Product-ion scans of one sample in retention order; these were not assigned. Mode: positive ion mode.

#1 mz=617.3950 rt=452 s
Product m/z | INTENSITY
:--- | :---
615.431 | 100
614.428 | 65
613.423 | 23
556.420 | 20
498.382 | 37
497.386 | 20
491.365 | 18
389.231 | 20
333.177 | 29
320.188 | 20
319.186 | 34
317.171 | 48
283.113 | 24
261.146 | 29
235.130 | 19
142.940 | 45
123.077 | 17
121.102 | 25

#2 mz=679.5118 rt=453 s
Product m/z | INTENSITY
:--- | :---
677.461 | 100
676.467 | 40
676.426 | 40
650.394 | 48
603.442 | 78
491.337 | 51
423.193 | 43
385.236 | 45
323.223 | 39
294.136 | 54
263.196 | 40
251.121 | 45
197.077 | 47
179.068 | 62
147.114 | 37
135.082 | 40
121.102 | 73
121.064 | 53

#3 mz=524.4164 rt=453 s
Product m/z | INTENSITY
:--- | :---
522.381 | 62
522.341 | 32
521.427 | 42
521.388 | 52
520.376 | 24
516.788 | 26
491.354 | 27
483.344 | 56
449.321 | 23
258.872 | 24
257.266 | 23
227.117 | 24
202.989 | 28
201.096 | 23
142.938 | 100
137.135 | 23
123.121 | 24
51.950 | 23

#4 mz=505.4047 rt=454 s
Product m/z | INTENSITY
:--- | :---
503.374 | 44
503.362 | 100
503.329 | 45
465.332 | 48
312.268 | 55
283.030 | 51
252.084 | 47
223.127 | 76
209.106 | 45
209.083 | 45
185.885 | 51
184.892 | 48
175.107 | 47
131.088 | 42
121.128 | 56
109.064 | 44
108.059 | 50
97.065 | 50

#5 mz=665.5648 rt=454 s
Product m/z | INTENSITY
:--- | :---
663.469 | 84
663.357 | 67
662.933 | 44
662.441 | 62
662.362 | 74
661.360 | 30
649.459 | 24
523.350 | 41
425.352 | 40
410.262 | 33
409.309 | 26
409.254 | 100
407.240 | 40
353.231 | 91
239.094 | 26
237.074 | 25
211.089 | 26
95.087 | 25

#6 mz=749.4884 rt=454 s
Product m/z | INTENSITY
:--- | :---
747.521 | 100
746.515 | 10
745.522 | 12
745.475 | 8
703.478 | 7
652.440 | 7
631.461 | 12
630.460 | 19
629.547 | 8
629.458 | 45
505.356 | 10
449.287 | 10
363.190 | 8
361.275 | 10
263.126 | 8
239.087 | 9
227.141 | 7
142.937 | 11

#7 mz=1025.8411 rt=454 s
Product m/z | INTENSITY
:--- | :---
1023.718 | 32
1023.657 | 40
1022.667 | 52
793.530 | 28
699.478 | 26
661.343 | 28
561.377 | 37
535.411 | 41
531.402 | 37
506.350 | 29
505.350 | 100
501.311 | 30
487.296 | 33
413.170 | 26
375.227 | 36
335.214 | 32
226.954 | 25
149.065 | 25

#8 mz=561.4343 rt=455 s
Product m/z | INTENSITY
:--- | :---
559.391 | 100
558.409 | 48
557.354 | 22
549.192 | 21
525.865 | 31
525.359 | 35
524.855 | 23
431.720 | 21
387.252 | 23
305.141 | 23
263.165 | 47
249.111 | 29
221.115 | 20
215.133 | 20
152.994 | 20
148.041 | 23
123.079 | 20
103.058 | 24

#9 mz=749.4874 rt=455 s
Product m/z | INTENSITY
:--- | :---
749.495 | 55
747.523 | 100
746.506 | 7
745.498 | 7
645.458 | 9
635.423 | 7
630.461 | 15
629.455 | 32
561.386 | 7
523.342 | 7
505.339 | 9
411.240 | 8
409.262 | 9
353.150 | 8
327.142 | 9
267.120 | 13
147.119 | 12
109.103 | 9

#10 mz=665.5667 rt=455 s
Product m/z | INTENSITY
:--- | :---
663.464 | 71
663.451 | 100
663.346 | 17
662.472 | 29
662.359 | 17
661.474 | 22
622.456 | 24
543.423 | 23
543.387 | 20
542.404 | 17
409.253 | 27
353.229 | 35
277.222 | 21
253.123 | 20
235.149 | 16
191.102 | 24
180.043 | 20
133.117 | 18

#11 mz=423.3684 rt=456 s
Product m/z | INTENSITY
:--- | :---
421.317 | 70
399.199 | 72
362.158 | 73
361.012 | 82
321.138 | 68
289.178 | 67
283.240 | 73
257.217 | 80
215.174 | 85
195.089 | 68
194.116 | 95
193.855 | 88
191.006 | 63
175.151 | 100
145.059 | 73
136.082 | 88
121.099 | 87
93.073 | 88

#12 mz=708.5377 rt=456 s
Product m/z | INTENSITY
:--- | :---
706.990 | 9
706.481 | 19
706.386 | 50
705.493 | 52
705.382 | 100
704.501 | 26
691.465 | 7
670.441 | 8
663.790 | 7
653.471 | 8
524.354 | 7
454.273 | 7
449.287 | 7
385.254 | 10
263.174 | 7
231.180 | 7
167.111 | 8
67.918 | 8

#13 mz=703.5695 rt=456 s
Product m/z | INTENSITY
:--- | :---
701.484 | 88
647.452 | 17
631.436 | 21
611.066 | 18
535.365 | 23
503.354 | 28
489.318 | 17
420.245 | 20
403.245 | 23
402.232 | 26
401.228 | 100
361.231 | 17
306.127 | 33
293.243 | 17
263.124 | 25
179.062 | 21
175.130 | 17
146.069 | 18

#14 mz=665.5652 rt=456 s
Product m/z | INTENSITY
:--- | :---
663.456 | 100
663.387 | 25
662.508 | 16
662.461 | 31
662.100 | 15
610.427 | 17
606.370 | 15
595.387 | 24
409.253 | 19
407.246 | 22
364.273 | 17
354.249 | 19
353.218 | 24
292.164 | 16
267.154 | 22
267.120 | 16
218.080 | 17
66.093 | 18

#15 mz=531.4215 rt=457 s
Product m/z | INTENSITY
:--- | :---
529.414 | 100
529.351 | 80
528.405 | 43
518.363 | 37
475.339 | 33
379.221 | 31
319.200 | 32
318.798 | 31
273.154 | 31
261.117 | 35
249.118 | 60
244.078 | 30
219.134 | 32
201.084 | 30
189.087 | 54
161.097 | 34
159.117 | 36
110.063 | 31

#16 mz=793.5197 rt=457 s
Product m/z | INTENSITY
:--- | :---
791.566 | 82
790.544 | 92
790.499 | 100
789.554 | 44
777.523 | 44
674.503 | 46
673.484 | 43
577.407 | 49
535.259 | 35
449.319 | 37
434.277 | 34
413.238 | 32
387.251 | 33
335.203 | 44
243.116 | 37
207.107 | 34
184.072 | 55
155.922 | 33

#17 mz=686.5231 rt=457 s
Product m/z | INTENSITY
:--- | :---
684.947 | 24
684.481 | 56
684.441 | 38
683.469 | 100
673.449 | 22
617.375 | 25
603.442 | 20
533.392 | 26
476.953 | 20
440.261 | 20
403.247 | 22
385.232 | 27
375.220 | 20
357.233 | 19
319.182 | 18
283.180 | 19
205.083 | 19
157.102 | 19

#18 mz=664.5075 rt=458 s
Product m/z | INTENSITY
:--- | :---
662.464 | 62
661.467 | 100
661.369 | 33
660.476 | 54
645.470 | 25
591.862 | 18
457.385 | 18
410.250 | 27
409.257 | 38
333.175 | 35
319.221 | 30
306.180 | 23
274.794 | 20
254.156 | 21
246.189 | 18
243.014 | 18
211.100 | 20
209.124 | 22

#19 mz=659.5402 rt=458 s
Product m/z | INTENSITY
:--- | :---
657.473 | 60
657.355 | 45
589.419 | 50
521.334 | 59
417.236 | 72
405.223 | 57
387.247 | 68
377.212 | 70
375.201 | 57
363.120 | 45
333.228 | 49
333.165 | 100
318.182 | 58
317.175 | 98
313.203 | 45
274.089 | 44
261.117 | 48
111.077 | 68

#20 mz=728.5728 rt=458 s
Product m/z | INTENSITY
:--- | :---
726.599 | 46
726.514 | 61
726.002 | 87
725.540 | 62
725.514 | 72
725.482 | 77
664.430 | 47
663.455 | 55
647.462 | 46
474.256 | 53
403.248 | 64
397.220 | 47
387.247 | 100
333.128 | 51
307.148 | 57
267.147 | 46
227.126 | 55
164.061 | 46

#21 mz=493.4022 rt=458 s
Product m/z | INTENSITY
:--- | :---
491.377 | 81
491.343 | 85
476.267 | 72
468.346 | 68
423.333 | 100
410.249 | 58
387.244 | 96
343.842 | 59
261.168 | 62
239.081 | 62
237.132 | 59
233.050 | 72
211.136 | 58
181.085 | 74
166.095 | 68
156.076 | 76
147.075 | 58
119.086 | 68

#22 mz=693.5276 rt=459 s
Product m/z | INTENSITY
:--- | :---
691.466 | 99
690.535 | 21
690.476 | 47
673.464 | 20
664.939 | 22
664.441 | 21
633.477 | 22
549.398 | 22
506.341 | 37
505.346 | 100
483.371 | 23
477.211 | 20
437.216 | 52
435.232 | 31
402.232 | 19
227.122 | 30
211.091 | 37
172.109 | 22

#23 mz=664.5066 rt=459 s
Product m/z | INTENSITY
:--- | :---
662.905 | 24
662.466 | 92
661.975 | 29
661.548 | 36
661.456 | 100
660.461 | 25
629.808 | 22
564.380 | 23
551.333 | 26
533.375 | 23
407.225 | 29
371.182 | 25
365.195 | 25
265.149 | 22
251.124 | 21
211.094 | 32
201.163 | 25
124.081 | 26

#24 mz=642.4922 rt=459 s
Product m/z | INTENSITY
:--- | :---
640.455 | 45
639.438 | 23
638.410 | 42
586.397 | 17
584.389 | 20
481.358 | 21
363.229 | 34
361.197 | 19
349.284 | 24
347.216 | 29
318.172 | 20
317.173 | 100
301.141 | 18
288.961 | 19
236.991 | 19
233.292 | 19
149.132 | 27
121.100 | 18

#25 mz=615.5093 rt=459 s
Product m/z | INTENSITY
:--- | :---
613.425 | 88
613.404 | 59
612.904 | 43
612.424 | 100
600.406 | 43
483.826 | 44
415.270 | 43
361.196 | 64
351.322 | 45
337.196 | 46
331.188 | 43
319.185 | 93
315.187 | 43
315.155 | 57
307.144 | 78
199.126 | 43
188.142 | 53
96.899 | 42

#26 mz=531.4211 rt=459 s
Product m/z | INTENSITY
:--- | :---
529.408 | 100
529.348 | 90
471.328 | 70
459.262 | 74
417.290 | 94
377.214 | 69
322.966 | 80
311.846 | 74
256.825 | 79
251.134 | 86
249.140 | 69
187.104 | 67
183.108 | 67
173.031 | 74
116.063 | 74
110.104 | 76
86.020 | 70
78.107 | 83

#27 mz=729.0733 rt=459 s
Product m/z | INTENSITY
:--- | :---
727.500 | 100
727.477 | 80
726.590 | 20
726.508 | 55
725.539 | 19
725.521 | 32
725.485 | 44
699.501 | 19
662.976 | 25
651.490 | 20
609.386 | 24
487.283 | 22
417.294 | 27
405.345 | 20
402.240 | 19
401.226 | 24
173.136 | 25
151.076 | 19

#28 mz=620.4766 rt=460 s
Product m/z | INTENSITY
:--- | :---
618.434 | 41
618.351 | 15
617.444 | 100
610.426 | 15
577.446 | 13
564.834 | 13
553.392 | 13
551.239 | 16
415.284 | 17
397.790 | 14
365.142 | 13
362.205 | 13
361.205 | 14
347.220 | 39
337.159 | 19
319.219 | 17
291.196 | 15
204.104 | 13

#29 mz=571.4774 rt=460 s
Product m/z | INTENSITY
:--- | :---
569.413 | 41
569.344 | 62
523.787 | 39
496.350 | 50
442.052 | 51
363.244 | 41
321.245 | 43
317.170 | 100
317.131 | 38
287.151 | 62
277.175 | 51
259.131 | 63
249.108 | 63
233.114 | 40
215.128 | 39
191.118 | 38
116.065 | 41
107.089 | 40

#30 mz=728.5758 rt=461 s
Product m/z | INTENSITY
:--- | :---
726.978 | 33
726.501 | 45
726.448 | 34
725.591 | 71
725.554 | 32
725.485 | 100
724.512 | 35
643.449 | 36
572.363 | 34
447.268 | 52
431.312 | 38
431.274 | 45
401.232 | 56
399.366 | 48
331.241 | 32
330.251 | 38
329.242 | 78
317.170 | 37

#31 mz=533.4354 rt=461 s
Product m/z | INTENSITY
:--- | :---
531.368 | 100
530.430 | 16
517.383 | 20
417.296 | 23
385.149 | 14
307.199 | 16
234.152 | 14
233.146 | 14
229.122 | 14
195.170 | 14
192.849 | 15
181.157 | 15
174.137 | 19
151.943 | 13
148.080 | 16
145.999 | 14
107.050 | 17
95.087 | 17

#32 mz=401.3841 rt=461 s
Product m/z | INTENSITY
:--- | :---
384.337 | 56
383.330 | 65
366.327 | 44
365.320 | 65
205.199 | 53
185.134 | 64
175.113 | 76
163.114 | 42
161.093 | 51
157.098 | 48
147.117 | 48
145.099 | 55
142.078 | 43
131.085 | 100
129.070 | 63
121.071 | 45
107.085 | 65
95.085 | 75

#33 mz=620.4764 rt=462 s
Product m/z | INTENSITY
:--- | :---
618.900 | 18
618.437 | 100
618.322 | 13
617.436 | 95
617.356 | 13
604.438 | 15
603.419 | 17
415.281 | 22
398.393 | 17
397.381 | 18
391.332 | 20
363.246 | 18
361.201 | 20
349.223 | 15
337.169 | 14
311.151 | 15
301.298 | 13
267.144 | 16

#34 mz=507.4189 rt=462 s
Product m/z | INTENSITY
:--- | :---
505.353 | 100
504.378 | 37
489.357 | 29
489.265 | 28
470.383 | 32
466.341 | 29
465.331 | 29
313.270 | 41
311.294 | 27
251.134 | 28
205.074 | 27
190.108 | 35
181.080 | 27
177.109 | 29
172.971 | 28
164.079 | 27
157.096 | 34
111.119 | 32

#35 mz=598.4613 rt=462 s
Product m/z | INTENSITY
:--- | :---
596.516 | 53
596.441 | 71
596.399 | 54
595.417 | 100
533.384 | 46
481.384 | 46
449.336 | 46
401.242 | 61
393.281 | 41
360.228 | 44
359.225 | 42
345.201 | 54
325.243 | 51
324.286 | 41
319.665 | 45
301.177 | 58
300.172 | 46
211.153 | 48

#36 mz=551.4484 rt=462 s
Product m/z | INTENSITY
:--- | :---
549.378 | 100
548.395 | 14
428.367 | 15
419.161 | 14
390.227 | 12
315.152 | 12
307.187 | 18
305.161 | 12
302.132 | 17
293.139 | 14
251.121 | 12
213.105 | 21
211.095 | 19
199.003 | 15
193.086 | 14
125.093 | 13
105.074 | 12
97.059 | 12

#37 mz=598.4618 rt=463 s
Product m/z | INTENSITY
:--- | :---
596.424 | 61
596.362 | 38
595.423 | 100
594.860 | 40
533.415 | 59
533.381 | 79
469.271 | 32
427.442 | 33
371.178 | 33
345.207 | 88
343.232 | 32
322.245 | 47
317.172 | 44
301.203 | 36
301.172 | 32
261.148 | 40
169.104 | 32
166.089 | 34

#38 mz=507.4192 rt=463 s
Product m/z | INTENSITY
:--- | :---
505.382 | 57
505.348 | 100
504.365 | 27
501.788 | 27
472.283 | 35
403.274 | 25
268.260 | 28
257.211 | 27
230.153 | 25
227.131 | 33
224.136 | 29
223.127 | 40
161.099 | 27
156.977 | 27
123.046 | 31
119.082 | 26
101.075 | 34
95.085 | 30

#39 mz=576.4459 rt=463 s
Product m/z | INTENSITY
:--- | :---
574.406 | 59
573.411 | 100
537.364 | 13
508.362 | 22
507.369 | 27
465.327 | 13
399.410 | 16
321.161 | 31
319.190 | 19
317.168 | 43
305.901 | 13
243.122 | 18
215.072 | 13
177.091 | 13
167.101 | 18
167.070 | 13
161.132 | 14
65.894 | 13

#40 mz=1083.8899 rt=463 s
Product m/z | INTENSITY
:--- | :---
1080.732 | 46
1080.662 | 45
1079.705 | 55
1078.254 | 47
689.458 | 40
615.412 | 43
591.429 | 60
587.438 | 46
581.506 | 42
560.402 | 42
553.384 | 60
551.405 | 100
549.372 | 43
507.370 | 43
403.250 | 40
263.171 | 39
211.097 | 51
184.068 | 40

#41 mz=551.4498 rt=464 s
Product m/z | INTENSITY
:--- | :---
549.380 | 100
548.403 | 26
506.332 | 13
477.383 | 13
390.212 | 15
331.205 | 15
317.142 | 13
278.249 | 14
271.160 | 13
269.313 | 17
267.119 | 23
246.754 | 13
239.083 | 13
211.099 | 25
197.118 | 12
185.018 | 12
163.148 | 16
117.066 | 12

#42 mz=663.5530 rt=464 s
Product m/z | INTENSITY
:--- | :---
661.459 | 100
660.502 | 27
660.467 | 52
547.414 | 24
505.357 | 26
435.326 | 25
410.224 | 25
409.220 | 34
406.224 | 28
363.220 | 25
351.210 | 54
319.187 | 23
223.127 | 28
211.092 | 23
207.098 | 33
183.098 | 24
173.131 | 23
171.098 | 42

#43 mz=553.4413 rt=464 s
Product m/z | INTENSITY
:--- | :---
551.391 | 100
550.410 | 4
550.377 | 7
549.368 | 3
341.300 | 4
317.176 | 4
313.210 | 4
281.149 | 3
267.117 | 5
211.093 | 10

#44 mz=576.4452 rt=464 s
Product m/z | INTENSITY
:--- | :---
574.405 | 88
573.416 | 100
539.348 | 17
531.397 | 20
508.376 | 18
507.369 | 26
505.353 | 18
457.368 | 16
333.236 | 21
321.165 | 53
319.183 | 25
318.178 | 22
317.173 | 20
317.135 | 16
299.160 | 22
261.248 | 18
233.079 | 32
166.089 | 17

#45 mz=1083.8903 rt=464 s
Product m/z | INTENSITY
:--- | :---
1082.283 | 43
1081.722 | 100
1080.671 | 54
1079.716 | 45
1012.673 | 45
606.419 | 43
589.413 | 93
589.401 | 59
572.402 | 45
562.398 | 44
497.356 | 48
477.319 | 53
477.205 | 43
363.302 | 42
233.081 | 49
226.947 | 45
125.086 | 42
105.074 | 45

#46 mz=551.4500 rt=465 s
Product m/z | INTENSITY
:--- | :---
549.376 | 100
549.290 | 35
548.403 | 41
546.109 | 31
537.392 | 32
444.284 | 32
293.178 | 32
273.158 | 42
273.062 | 32
217.998 | 31
213.110 | 30
212.099 | 31
209.123 | 30
141.091 | 35
119.085 | 33
111.012 | 29
105.080 | 31
101.067 | 33

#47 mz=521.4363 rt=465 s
Product m/z | INTENSITY
:--- | :---
519.364 | 100
518.395 | 26
518.352 | 25
443.936 | 21
294.293 | 18
266.141 | 30
242.075 | 16
209.115 | 71
175.141 | 19
167.137 | 17
167.114 | 16
142.071 | 18
135.075 | 16
128.102 | 18
125.059 | 16
119.086 | 17
117.063 | 23
95.046 | 18

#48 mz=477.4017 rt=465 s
Product m/z | INTENSITY
:--- | :---
475.338 | 78
475.260 | 58
470.142 | 52
417.368 | 52
417.295 | 53
373.246 | 70
367.220 | 57
366.196 | 97
365.184 | 65
305.171 | 52
253.069 | 54
221.115 | 89
193.048 | 100
159.114 | 51
154.065 | 57
135.044 | 60
126.058 | 66
125.060 | 57

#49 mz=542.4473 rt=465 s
Product m/z | INTENSITY
:--- | :---
540.399 | 39
540.365 | 27
540.288 | 23
540.152 | 25
539.404 | 47
527.438 | 35
485.355 | 36
475.338 | 56
371.239 | 36
369.268 | 35
365.133 | 29
351.284 | 26
349.266 | 33
317.174 | 40
234.935 | 26
231.196 | 47
173.153 | 100
166.082 | 25

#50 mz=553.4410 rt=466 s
Product m/z | INTENSITY
:--- | :---
551.391 | 100
550.401 | 18

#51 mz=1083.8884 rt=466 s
Product m/z | INTENSITY
:--- | :---
1081.722 | 100
605.419 | 85
590.418 | 72
589.404 | 81
587.400 | 61
575.401 | 65
545.388 | 65
531.399 | 62
476.342 | 58
412.248 | 56
362.184 | 58
320.807 | 59
265.972 | 68
232.118 | 63
226.965 | 78
219.875 | 57
158.961 | 60
149.134 | 57

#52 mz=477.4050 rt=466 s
Product m/z | INTENSITY
:--- | :---
475.341 | 100
439.777 | 32
421.162 | 44
379.251 | 42
374.376 | 38
368.207 | 32
365.196 | 89
350.276 | 34
304.921 | 45
227.143 | 32
223.121 | 34
221.114 | 50
173.089 | 38
165.143 | 39
154.060 | 35
151.108 | 37
137.107 | 37
121.069 | 38

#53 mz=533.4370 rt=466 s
Product m/z | INTENSITY
:--- | :---
531.384 | 100
531.366 | 71
491.353 | 49
484.819 | 43
476.992 | 42
459.889 | 45
447.265 | 43
345.188 | 39
339.281 | 41
321.239 | 40
313.277 | 42
277.142 | 62
251.122 | 56
209.187 | 44
198.972 | 42
195.093 | 78
151.108 | 38
122.069 | 41

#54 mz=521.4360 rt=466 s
Product m/z | INTENSITY
:--- | :---
519.496 | 13
519.366 | 100
518.395 | 22
502.362 | 14
455.318 | 13
376.206 | 14
310.190 | 13
267.189 | 13
235.271 | 16
226.769 | 15
211.102 | 15
209.111 | 16
201.053 | 13
199.095 | 13
191.138 | 14
157.004 | 14
127.053 | 12
123.077 | 16

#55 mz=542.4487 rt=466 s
Product m/z | INTENSITY
:--- | :---
540.402 | 59
539.847 | 45
539.403 | 64
501.088 | 36
499.371 | 50
497.387 | 37
485.341 | 38
477.354 | 100
476.345 | 40
427.331 | 38
421.264 | 40
360.853 | 38
350.265 | 38
321.244 | 62
317.170 | 52
311.214 | 46
243.175 | 42
173.154 | 72

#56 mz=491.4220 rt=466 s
Product m/z | INTENSITY
:--- | :---
489.352 | 28
421.305 | 12
351.244 | 12
319.146 | 12
261.146 | 13
250.142 | 12
249.146 | 16
248.105 | 14
246.223 | 17
240.133 | 12
236.132 | 25
235.130 | 100
229.918 | 13
170.106 | 13
161.062 | 12
159.124 | 13
150.134 | 15
107.089 | 14

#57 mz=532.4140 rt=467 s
Product m/z | INTENSITY
:--- | :---
530.389 | 100
530.336 | 54
529.392 | 88
529.352 | 93
463.373 | 55
463.315 | 53
340.289 | 56
339.294 | 53
294.818 | 59
291.177 | 66
251.119 | 70
217.150 | 52
203.098 | 51
195.098 | 71
166.092 | 57
122.110 | 51
119.956 | 52
101.059 | 50

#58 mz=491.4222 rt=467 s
Product m/z | INTENSITY
:--- | :---
491.426 | 11
489.411 | 7
489.351 | 17
488.838 | 6
488.346 | 7
431.257 | 7
336.816 | 7
321.246 | 6
256.173 | 7
249.149 | 11
237.137 | 9
236.132 | 27
235.131 | 100
224.106 | 9
189.103 | 7
169.055 | 7
137.128 | 7
109.097 | 7

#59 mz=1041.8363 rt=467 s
Product m/z | INTENSITY
:--- | :---
1039.756 | 77
1039.715 | 64
1038.709 | 63
1038.653 | 59
974.657 | 42
577.406 | 66
575.389 | 48
551.417 | 38
498.904 | 44
491.377 | 44
459.296 | 43
459.122 | 39
431.898 | 44
430.901 | 40
419.204 | 43
317.161 | 56
303.215 | 43
226.956 | 100

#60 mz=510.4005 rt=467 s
Product m/z | INTENSITY
:--- | :---
508.365 | 68
507.360 | 100
506.959 | 27
502.064 | 26
494.871 | 31
467.352 | 69
456.237 | 27
454.315 | 36
441.332 | 35
440.294 | 26
326.255 | 26
268.038 | 25
237.135 | 27
208.101 | 27
201.124 | 33
163.115 | 24
111.087 | 31
51.948 | 30

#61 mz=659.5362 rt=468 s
Product m/z | INTENSITY
:--- | :---
657.472 | 100
656.480 | 61
563.408 | 50
405.208 | 44
377.188 | 41
359.207 | 58
349.194 | 47
347.179 | 47
345.202 | 47
333.212 | 41
332.200 | 56
319.179 | 40
317.181 | 60
267.159 | 88
263.132 | 41
251.128 | 50
145.102 | 50
120.032 | 38

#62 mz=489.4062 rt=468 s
Product m/z | INTENSITY
:--- | :---
475.373 | 3
390.325 | 3
251.128 | 4
250.136 | 3
249.145 | 5
235.128 | 14
234.118 | 18
233.114 | 100
232.831 | 3
227.113 | 3
205.978 | 4
177.141 | 3
135.040 | 3
134.943 | 3
134.876 | 3
133.098 | 3
113.058 | 3
92.910 | 3

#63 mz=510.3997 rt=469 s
Product m/z | INTENSITY
:--- | :---
508.366 | 50
507.409 | 26
507.362 | 32
491.416 | 23
485.358 | 26
469.360 | 26
468.347 | 39
467.344 | 100
443.318 | 26
429.384 | 23
373.215 | 23
260.060 | 23
251.124 | 24
231.111 | 24
226.949 | 26
207.113 | 25
121.097 | 25
109.107 | 22

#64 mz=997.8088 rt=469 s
Product m/z | INTENSITY
:--- | :---
995.704 | 51
995.644 | 31
995.621 | 33
993.718 | 31
993.664 | 33
933.657 | 28
683.483 | 30
549.372 | 43
535.382 | 41
534.379 | 30
533.387 | 100
531.362 | 68
490.362 | 33
489.352 | 33
417.231 | 34
249.105 | 27
233.109 | 42
226.949 | 29

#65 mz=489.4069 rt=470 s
Product m/z | INTENSITY
:--- | :---
487.369 | 3
487.333 | 3
443.329 | 2
382.275 | 2
376.037 | 3
251.132 | 4
235.125 | 12
234.121 | 6
233.186 | 3
233.115 | 100
202.081 | 3
169.974 | 3
157.099 | 3
131.081 | 3
119.051 | 2
117.074 | 2
65.063 | 3
54.038 | 2

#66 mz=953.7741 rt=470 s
Product m/z | INTENSITY
:--- | :---
951.636 | 18
951.613 | 24
950.660 | 20
950.619 | 25
949.637 | 18
785.550 | 17
531.349 | 14
512.324 | 20
490.356 | 45
489.355 | 100
461.281 | 14
449.293 | 16
429.289 | 19
373.237 | 14
319.225 | 15
265.959 | 18
234.115 | 23
233.116 | 94

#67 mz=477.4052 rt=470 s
Product m/z | INTENSITY
:--- | :---
475.352 | 100
459.660 | 68
421.204 | 72
396.154 | 59
311.137 | 68
299.787 | 65
267.161 | 62
263.116 | 58
218.160 | 64
217.127 | 72
216.813 | 77
181.013 | 64
179.091 | 75
160.072 | 62
158.994 | 87
143.090 | 70
140.097 | 65
122.104 | 64

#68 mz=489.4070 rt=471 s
Product m/z | INTENSITY
:--- | :---
487.705 | 3
487.373 | 5
487.320 | 4
486.343 | 4
481.140 | 4
402.727 | 3
235.128 | 10
234.118 | 14
233.115 | 100
231.107 | 5
219.109 | 4
214.177 | 3
211.147 | 3
205.148 | 3
171.132 | 3
158.876 | 3
147.858 | 4
104.970 | 4

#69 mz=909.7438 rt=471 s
Product m/z | INTENSITY
:--- | :---
907.609 | 100
906.615 | 64
905.747 | 48
905.657 | 71
905.606 | 76
629.374 | 78
615.428 | 47
613.403 | 41
490.350 | 42
477.346 | 55
447.343 | 61
445.321 | 50
359.141 | 44
357.199 | 48
235.131 | 65
233.114 | 63
191.101 | 51
139.175 | 39

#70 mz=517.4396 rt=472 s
Product m/z | INTENSITY
:--- | :---
515.364 | 38
501.345 | 6
486.340 | 6
368.360 | 8
361.058 | 7
275.137 | 7
263.166 | 7
236.137 | 6
235.237 | 6
235.131 | 16
234.118 | 17
233.114 | 100
196.071 | 6
185.847 | 6
177.070 | 6
173.123 | 6
106.079 | 6
105.070 | 7

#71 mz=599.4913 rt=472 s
Product m/z | INTENSITY
:--- | :---
597.911 | 46
597.421 | 70
533.395 | 49
429.236 | 39
404.921 | 43
365.237 | 39
347.223 | 59
346.211 | 50
345.205 | 87
345.172 | 42
343.244 | 42
339.878 | 39
317.172 | 100
316.152 | 39
277.146 | 40
185.915 | 39
177.088 | 50
167.106 | 38

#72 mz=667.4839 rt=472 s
Product m/z | INTENSITY
:--- | :---
665.498 | 66
664.470 | 21
622.414 | 24
621.411 | 33
600.434 | 42
599.427 | 100
549.394 | 12
547.460 | 9
495.328 | 8
417.230 | 13
415.208 | 13
379.233 | 9
379.178 | 9
359.226 | 13
353.235 | 15
211.091 | 9
189.134 | 8
181.166 | 8

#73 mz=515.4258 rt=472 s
Product m/z | INTENSITY
:--- | :---
445.336 | 6
361.288 | 6
262.148 | 8
261.147 | 25
253.129 | 6
250.170 | 5
235.129 | 8
234.118 | 23
233.113 | 100
223.130 | 5
193.081 | 5
163.120 | 6
150.156 | 5
146.884 | 6
134.106 | 7
121.959 | 5
118.973 | 6
108.021 | 6

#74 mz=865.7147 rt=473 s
Product m/z | INTENSITY
:--- | :---
863.580 | 100
862.085 | 40
861.665 | 70
861.577 | 40
818.897 | 43
781.587 | 41
585.343 | 46
567.294 | 41
522.346 | 40
485.305 | 39
477.346 | 47
407.297 | 43
373.216 | 43
346.205 | 40
309.175 | 46
282.073 | 46
251.118 | 42
177.091 | 43

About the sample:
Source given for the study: LapTop
Acquired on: maXis
Study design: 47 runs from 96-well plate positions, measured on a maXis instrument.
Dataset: LapTop v2
MassIVE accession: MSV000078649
